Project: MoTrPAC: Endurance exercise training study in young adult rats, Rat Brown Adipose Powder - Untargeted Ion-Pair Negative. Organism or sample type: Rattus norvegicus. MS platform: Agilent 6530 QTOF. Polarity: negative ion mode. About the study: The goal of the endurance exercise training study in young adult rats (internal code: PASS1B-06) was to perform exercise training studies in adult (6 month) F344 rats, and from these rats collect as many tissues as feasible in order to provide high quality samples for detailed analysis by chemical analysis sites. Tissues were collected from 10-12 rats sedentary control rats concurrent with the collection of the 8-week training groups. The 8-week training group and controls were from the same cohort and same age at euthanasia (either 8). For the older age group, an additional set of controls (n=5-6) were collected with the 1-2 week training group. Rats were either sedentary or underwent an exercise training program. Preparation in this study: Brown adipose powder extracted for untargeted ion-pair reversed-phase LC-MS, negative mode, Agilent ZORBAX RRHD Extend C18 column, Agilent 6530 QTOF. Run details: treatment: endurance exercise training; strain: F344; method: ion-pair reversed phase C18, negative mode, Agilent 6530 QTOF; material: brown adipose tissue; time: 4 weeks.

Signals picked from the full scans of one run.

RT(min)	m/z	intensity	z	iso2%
6.91	1096.120	2.6e3	1	-
6.91	534.010	2.6e3	-	-
6.91	498.099	2.6e3	-	-
6.91	383.980	2.4e3	-	-
6.91	755.099	2.4e3	-	-
6.91	980.172	2.3e3	-	-
6.93	495.083	1.2e4	-	-
6.93	360.013	8.5e3	-	-
6.93	410.061	8.0e3	1	-
6.93	350.040	7.3e3	-	-
6.93	486.046	6.8e3	-	-
6.93	191.019	5.8e3	-	-
6.93	301.967	5.7e3	-	-
6.93	338.031	5.6e3	-	-
6.93	361.997	5.4e3	-	-
6.93	448.016	4.4e3	-	-
6.93	427.985	4.0e3	-	-
6.93	442.004	3.9e3	-	-
6.93	391.052	3.9e3	-	-
6.93	508.027	3.9e3	-	-
6.93	198.918	3.5e3	-	-
6.93	629.114	3.5e3	-	-
6.93	667.095	3.4e3	-	-
6.93	79.958	3.0e3	-	-
6.93	338.063	2.6e3	-	-
6.93	511.048	2.6e3	-	-
6.93	1087.019	2.4e3	-	-
6.93	679.105	2.3e3	-	-
6.95	248.020	3.6e3	-	-
6.95	521.000	3.5e3	-	-
6.95	413.035	2.8e3	-	-
6.95	847.071	2.7e3	-	-
6.95	355.025	2.5e3	-	-
6.96	350.978	9.9e3	-	-
6.96	440.052	5.5e3	-	-
6.96	250.995	3.3e3	-	-
6.96	176.936	3.2e3	-	-
6.96	533.228	2.5e3	-	-
6.98	288.120	1.1e4	-	-
6.98	366.025	6.0e3	-	-
6.98	310.101	4.7e3	-	-
6.98	382.051	3.8e3	-	-
6.98	494.044	2.8e3	-	-
6.98	460.134	2.6e3	-	-
6.98	569.205	2.5e3	-	-
6.98	542.984	2.4e3	-	-
7.00	304.981	6.3e3	-	-
7.00	399.978	2.9e3	-	-
7.01	290.960	7.1e3	-	-
7.01	110.985	5.4e3	-	-
7.01	296.974	3.8e3	-	-
7.01	402.958	3.6e3	-	-
7.01	446.097	2.9e3	-	-
7.03	372.960	6.8e3	-	-
7.03	424.937	2.6e3	-	-
7.03	385.021	2.4e3	-	-
7.05	255.984	3.7e3	-	-
7.05	454.963	3.6e3	-	-
7.05	378.977	2.5e3	-	-
7.05	388.936	2.4e3	-	-
7.05	350.108	2.4e3	-	-
7.05	536.957	2.4e3	-	-
7.06	390.932	3.9e3	-	-
7.06	474.968	3.6e3	-	-
7.06	514.981	3.5e3	-	-
7.06	516.953	3.4e3	-	-
7.06	301.974	2.9e3	-	-
7.06	318.973	2.6e3	-	-
7.06	308.929	2.6e3	-	-
7.06	236.947	2.5e3	-	-
7.08	61.989	1.0e4	-	-
7.08	316.979	5.7e3	-	-
7.08	432.980	4.9e3	-	-
7.08	229.012	4.9e3	-	-
7.08	99.926	3.7e3	-	-
7.08	311.015	3.3e3	-	-
7.08	400.979	3.0e3	-	-
7.08	598.957	2.9e3	-	-
7.08	223.020	2.8e3	-	-
7.10	398.982	7.5e3	-	-
7.10	276.941	6.5e3	-	-
7.10	358.948	6.2e3	-	-
7.10	498.984	5.9e3	-	-
7.10	305.023	5.8e3	-	-
7.10	219.978	3.3e3	-	-
7.10	334.977	2.8e3	-	-
7.10	362.990	2.5e3	-	-
7.10	394.957	2.5e3	-	-
7.10	242.966	2.3e3	-	-
7.11	505.002	7.4e3	-	-
7.11	463.010	6.6e3	-	-
7.11	387.026	5.3e3	-	-
7.11	356.994	4.5e3	-	-
7.11	282.958	4.2e3	-	-
7.11	100.934	3.9e3	-	-
7.11	434.951	3.7e3	-	-
7.11	176.988	3.2e3	-	-
7.11	347.012	3.1e3	-	-
7.11	520.995	2.8e3	-	-
7.11	429.015	2.6e3	-	-
7.11	134.895	2.5e3	-	-
7.11	364.959	2.3e3	-	-
7.11	484.968	2.3e3	-	-
7.13	146.966	1.3e4	-	-
7.13	340.996	1.1e4	-	-
7.13	374.992	6.0e3	-	-
7.13	480.985	5.7e3	-	-
7.13	440.958	4.2e3	-	-
7.13	392.966	3.9e3	-	-
7.13	416.981	3.9e3	-	-
7.13	580.988	3.6e3	-	-
7.13	587.004	3.3e3	-	-
7.13	522.965	3.0e3	-	-
7.13	258.991	2.7e3	-	-
7.13	119.947	2.7e3	-	-
7.13	425.971	2.6e3	-	-
7.15	243.028	6.1e3	-	-
7.15	714.165	6.1e3	1	-
7.15	401.045	4.7e3	-	-
7.15	143.992	4.2e3	-	-
7.15	117.929	2.7e3	-	-
7.16	782.059	9.7e3	1	-
7.16	747.080	9.2e3	-	-
7.16	720.049	8.5e3	-	-
7.16	1086.137	6.0e3	-	-
7.16	178.018	4.4e3	-	-
7.16	856.098	4.3e3	-	-
7.18	698.078	8.5e3	-	-
7.18	1013.133	7.8e3	-	-
7.18	612.570	6.9e3	2	-
7.18	774.095	6.2e3	-	-
7.18	906.135	5.9e3	1	-
7.18	673.093	4.4e3	-	-
7.20	892.120	6.5e3	1	-
7.21	408.012	4.1e3	-	-
7.21	99.117	3.7e3	-	-
7.21	60.267	3.1e3	-	-
7.21	60.320	2.5e3	-	-
7.23	60.215	3.3e3	-	-
7.26	1012.631	8.0e3	1	-
7.26	951.605	3.0e3	-	-
7.26	1006.649	3.0e3	-	-
7.26	922.131	2.8e3	-	-
7.28	1015.638	8.2e3	2	-
7.28	638.025	7.6e3	1	-
7.28	576.030	7.4e3	-	-
7.28	954.615	5.1e3	2	-
7.28	418.969	4.7e3	-	-
7.28	603.049	3.9e3	-	-
7.28	1023.622	3.9e3	2	-
7.28	820.091	3.4e3	1	-
7.28	700.073	3.4e3	1	-
7.28	655.994	3.4e3	-	-
7.28	1064.627	3.4e3	2	-
7.28	802.023	3.2e3	-	-
7.28	962.597	3.1e3	-	-
7.28	559.028	3.1e3	-	-
7.28	699.080	3.1e3	-	-
7.28	578.024	3.0e3	1	-
7.28	766.088	2.5e3	-	-
7.28	842.072	2.4e3	-	-
7.30	782.061	9.2e3	1	-
7.30	720.053	9.2e3	-	-
7.30	726.043	4.2e3	-	-
7.30	722.062	3.4e3	-	-
7.30	119.948	3.3e3	-	-
7.30	793.171	3.2e3	-	-
7.30	856.098	3.0e3	-	-
7.30	1004.132	3.0e3	-	-
7.30	730.086	2.6e3	-	-
7.30	800.027	2.4e3	-	-
7.30	1087.135	2.4e3	-	-
7.31	423.027	5.0e3	-	-
7.33	692.113	3.0e3	-	-
7.33	1108.118	2.4e3	-	-
7.35	983.996	3.0e3	-	-
7.36	645.097	1.0e4	1	-
7.36	219.979	7.2e3	-	-
7.36	143.992	6.4e3	-	-
7.36	385.041	4.9e3	-	-
7.36	301.980	4.2e3	-	-
7.36	494.059	2.3e3	-	-
7.36	222.953	2.3e3	-	-
7.38	407.023	1.1e4	-	-
7.38	667.079	3.4e3	-	-
7.38	425.974	3.3e3	-	-
7.38	343.969	2.9e3	-	-
7.38	442.003	2.9e3	-	-
7.38	480.035	2.4e3	-	-
7.38	582.075	2.4e3	-	-
7.38	237.954	2.4e3	-	-
7.40	404.049	9.4e3	1	-
7.40	426.029	7.3e3	-	-
7.40	421.971	5.9e3	-	-
7.40	344.027	5.7e3	-	-
7.40	420.018	4.3e3	-	-
7.40	502.017	3.6e3	-	-
7.40	429.009	3.0e3	-	-
7.40	508.030	2.9e3	-	-
7.41	259.023	6.2e3	-	-
